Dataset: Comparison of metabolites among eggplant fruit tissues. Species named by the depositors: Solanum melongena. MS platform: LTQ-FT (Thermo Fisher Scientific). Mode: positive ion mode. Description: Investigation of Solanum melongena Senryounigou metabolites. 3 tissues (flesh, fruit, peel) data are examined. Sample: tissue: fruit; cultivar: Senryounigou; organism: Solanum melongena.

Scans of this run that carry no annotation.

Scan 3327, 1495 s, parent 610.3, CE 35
```
174.3; 4
195.1; 13
236.2; 8
336.3; 4
365.2; 13
366.3; 5
368.3; 10
395.2; 4
397.2; 87
398.4; 27
399.3; 4
434.2; 4
436.2; 13
437.3; 4
448.3; 100
449.3; 24
450.3; 4
577.3; 23
578.4; 10
579.4; 3
591.4; 4
```

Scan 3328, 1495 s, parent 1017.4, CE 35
```
613.1; 14
615.3; 13
631.4; 11
743.2; 11
760.9; 23
771.2; 30
779.1; 17
787.2; 17
788.3; 24
789.2; 98
790.5; 13
805.2; 28
806.2; 18
807.2; 36
823.2; 25
824.4; 20
825.2; 14
963.0; 37
979.2; 23
980.2; 19
981.2; 100
999.2; 21
```

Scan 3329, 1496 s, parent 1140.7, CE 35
```
914.6; 5
1010.6; 4
1081.6; 100
1082.7; 62
1083.7; 21
1084.8; 4
1121.7; 40
1122.7; 26
1123.7; 8
1124.7; 3
```

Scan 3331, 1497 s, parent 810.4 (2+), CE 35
```
666.2; 18
667.1; 4
680.1; 50
681.0; 14
722.4; 8
723.1; 10
727.7; 6
736.6; 100
737.5; 16
788.2; 14
789.2; 5
793.4; 6
794.3; 4
994.5; 4
1065.5; 7
1066.7; 4
1164.6; 17
1165.6; 11
1166.6; 4
1221.6; 8
1222.7; 5
```

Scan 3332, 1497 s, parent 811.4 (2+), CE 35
```
308.2; 5
666.1; 24
667.0; 5
680.1; 88
681.1; 18
722.6; 26
727.6; 7
736.4; 83
737.1; 100
738.2; 9
788.1; 33
789.2; 4
793.4; 7
794.4; 6
994.6; 7
1065.5; 11
1066.6; 4
1164.5; 33
1165.6; 16
1166.6; 7
1221.6; 8
1222.6; 9
```

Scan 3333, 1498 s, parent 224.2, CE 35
```
207.1; 100
208.2; 3
```

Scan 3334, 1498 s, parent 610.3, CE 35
```
195.1; 17
224.3; 4
236.2; 9
365.2; 13
366.3; 6
368.2; 11
396.4; 6
397.3; 98
398.3; 24
399.3; 4
434.2; 4
436.3; 13
448.3; 100
449.3; 24
450.4; 4
577.4; 28
578.4; 8
591.5; 3
592.3; 5
```

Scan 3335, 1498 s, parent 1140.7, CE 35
```
1010.7; 7
1081.6; 100
1082.7; 46
1083.7; 18
1111.6; 4
1121.7; 31
1122.7; 22
1123.6; 8
```

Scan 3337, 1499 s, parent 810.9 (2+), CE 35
```
308.2; 3
666.2; 18
679.8; 35
680.6; 35
722.7; 16
723.7; 4
728.0; 7
736.6; 100
737.6; 19
787.9; 11
788.7; 5
792.9; 6
793.6; 7
994.5; 4
995.5; 3
1065.5; 7
1066.5; 4
1164.6; 22
1165.6; 12
1166.6; 5
1221.6; 8
1222.6; 6
```

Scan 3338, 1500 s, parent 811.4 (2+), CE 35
```
665.8; 7
666.6; 8
680.1; 51
681.1; 12
722.7; 14
727.5; 6
728.5; 3
736.6; 100
737.6; 22
788.1; 14
789.0; 4
793.2; 8
794.1; 4
994.5; 3
995.7; 4
1065.6; 8
1066.6; 6
1164.6; 17
1165.6; 11
1221.6; 7
1222.5; 5
```

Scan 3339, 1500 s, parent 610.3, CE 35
```
192.1; 4
195.1; 17
236.2; 7
348.3; 3
365.3; 15
366.2; 6
368.2; 12
395.3; 3
397.2; 99
398.3; 26
399.4; 3
436.2; 15
437.2; 3
448.3; 100
449.3; 24
450.2; 5
577.3; 24
578.3; 7
591.4; 3
```

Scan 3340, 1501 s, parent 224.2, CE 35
```
207.1; 100
```

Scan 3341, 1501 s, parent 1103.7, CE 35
```
339.2; 8
485.4; 18
486.4; 10
487.4; 5
504.3; 5
536.3; 7
607.4; 14
647.3; 27
648.3; 10
665.3; 100
666.3; 44
667.3; 12
834.4; 7
891.5; 6
892.3; 12
893.2; 6
1043.5; 38
1044.6; 15
1045.5; 6
1083.6; 22
1084.6; 16
1085.7; 6
```

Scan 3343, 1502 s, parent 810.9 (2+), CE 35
```
666.1; 17
680.2; 56
681.0; 8
722.4; 7
723.2; 7
727.7; 5
736.6; 100
737.6; 19
787.9; 7
788.6; 10
792.8; 4
793.7; 8
994.5; 4
1065.5; 9
1066.6; 6
1164.6; 18
1165.6; 11
1166.6; 4
1221.6; 8
1222.5; 6
```

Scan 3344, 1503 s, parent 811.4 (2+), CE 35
```
665.8; 7
666.6; 11
679.8; 33
680.6; 32
681.5; 3
722.4; 6
723.1; 6
727.6; 3
736.6; 100
737.6; 20
788.2; 18
789.1; 6
792.8; 4
793.6; 9
794.7; 3
994.6; 5
1065.5; 7
1066.7; 4
1164.5; 17
1165.6; 12
1221.6; 7
1222.6; 5
```

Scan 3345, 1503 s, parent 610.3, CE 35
```
174.0; 3
195.2; 19
236.2; 7
365.3; 11
368.2; 9
369.3; 3
397.2; 100
398.3; 25
434.3; 3
436.3; 10
437.3; 4
448.2; 98
449.3; 23
450.2; 5
577.3; 23
578.4; 10
592.4; 3
```

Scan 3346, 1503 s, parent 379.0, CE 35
```
309.4; 8
310.1; 100
311.0; 15
312.1; 31
```

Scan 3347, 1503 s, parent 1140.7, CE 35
```
1010.6; 5
1054.8; 3
1081.7; 100
1082.7; 62
1083.6; 18
1084.6; 6
1121.7; 40
1122.7; 20
1123.6; 10
```

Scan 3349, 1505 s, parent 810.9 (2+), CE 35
```
308.3; 4
666.1; 26
667.0; 3
679.8; 37
680.5; 37
681.6; 4
722.6; 20
727.6; 6
736.7; 100
737.6; 23
787.9; 11
788.7; 12
792.7; 3
793.6; 11
994.4; 6
1065.5; 9
1066.6; 5
1164.6; 19
1165.6; 12
1166.5; 5
1221.6; 13
1222.6; 5
```

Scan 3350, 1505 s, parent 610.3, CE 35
```
195.2; 13
236.1; 8
365.3; 12
366.3; 4
368.2; 11
397.2; 96
398.2; 26
399.3; 4
436.2; 12
448.3; 100
449.3; 22
450.3; 4
577.3; 23
578.3; 8
592.3; 6
```

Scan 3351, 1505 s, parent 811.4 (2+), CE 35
```
308.2; 6
666.1; 28
680.1; 87
681.1; 17
722.4; 16
723.2; 15
727.7; 10
736.4; 100
737.1; 100
737.9; 8
788.2; 29
789.1; 8
793.8; 12
794.6; 5
994.6; 7
1065.5; 12
1066.4; 6
1164.6; 32
1165.6; 16
1166.6; 7
1221.6; 17
1222.7; 11
```

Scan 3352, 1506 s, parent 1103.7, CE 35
```
339.3; 8
485.4; 15
486.4; 10
504.3; 10
514.4; 5
607.4; 16
608.5; 7
647.3; 19
648.4; 8
665.4; 100
666.3; 36
667.4; 14
834.5; 8
874.9; 5
892.4; 14
893.6; 9
970.5; 5
1043.4; 33
1044.4; 19
1045.5; 11
1083.7; 26
1084.7; 12
```

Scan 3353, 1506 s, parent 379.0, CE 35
```
310.0; 100
311.0; 13
312.0; 26
```

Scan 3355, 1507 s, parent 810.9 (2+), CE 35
```
666.1; 18
667.1; 6
679.8; 33
680.5; 33
681.2; 7
722.3; 11
723.1; 12
727.7; 5
736.6; 100
737.6; 21
780.3; 4
787.9; 7
788.7; 12
793.3; 7
794.1; 4
994.5; 5
1065.6; 8
1164.6; 22
1165.7; 11
1166.6; 4
1221.6; 8
1222.7; 7
```

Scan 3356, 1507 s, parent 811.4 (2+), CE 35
```
308.3; 3
666.2; 14
680.1; 60
681.1; 12
722.7; 14
727.7; 7
736.6; 100
737.7; 28
788.1; 17
789.1; 4
793.3; 9
794.1; 5
994.6; 5
1065.5; 8
1066.5; 4
1164.6; 19
1165.6; 11
1166.7; 4
1221.6; 8
1222.7; 4
```

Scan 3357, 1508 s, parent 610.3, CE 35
```
174.1; 4
195.2; 17
236.2; 8
365.2; 14
366.3; 5
368.3; 11
397.3; 100
398.3; 26
436.3; 10
448.3; 96
449.3; 27
450.3; 4
577.4; 19
578.4; 9
591.4; 4
592.3; 3
593.3; 3
```

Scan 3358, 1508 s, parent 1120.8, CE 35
```
487.3; 5
579.6; 4
647.4; 8
665.3; 43
666.4; 49
667.4; 7
782.5; 4
860.5; 11
892.5; 6
893.5; 13
990.1; 4
1043.4; 4
1044.5; 56
1045.6; 7
1072.7; 4
1074.2; 3
1084.6; 29
1089.1; 6
1100.6; 7
1101.8; 35
1102.6; 100
1103.4; 5
```

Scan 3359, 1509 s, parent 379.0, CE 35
```
310.0; 100
311.1; 12
312.0; 29
```

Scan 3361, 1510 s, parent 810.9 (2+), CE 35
```
665.8; 8
666.6; 12
680.1; 67
681.1; 9
722.4; 7
723.2; 12
728.1; 4
736.7; 100
737.6; 17
787.9; 8
788.7; 9
792.9; 3
793.6; 7
994.5; 5
1065.5; 8
1066.5; 6
1136.7; 3
1164.6; 19
1165.6; 13
1221.6; 10
1222.6; 5
```

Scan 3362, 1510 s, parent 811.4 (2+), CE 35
```
666.1; 14
667.0; 5
680.1; 47
681.0; 12
722.7; 14
727.9; 8
736.6; 100
737.6; 21
780.3; 3
788.1; 17
789.1; 3
793.2; 9
794.6; 4
994.5; 4
1065.5; 7
1066.6; 4
1164.5; 18
1165.7; 9
1166.7; 3
1221.6; 9
1222.6; 6
```
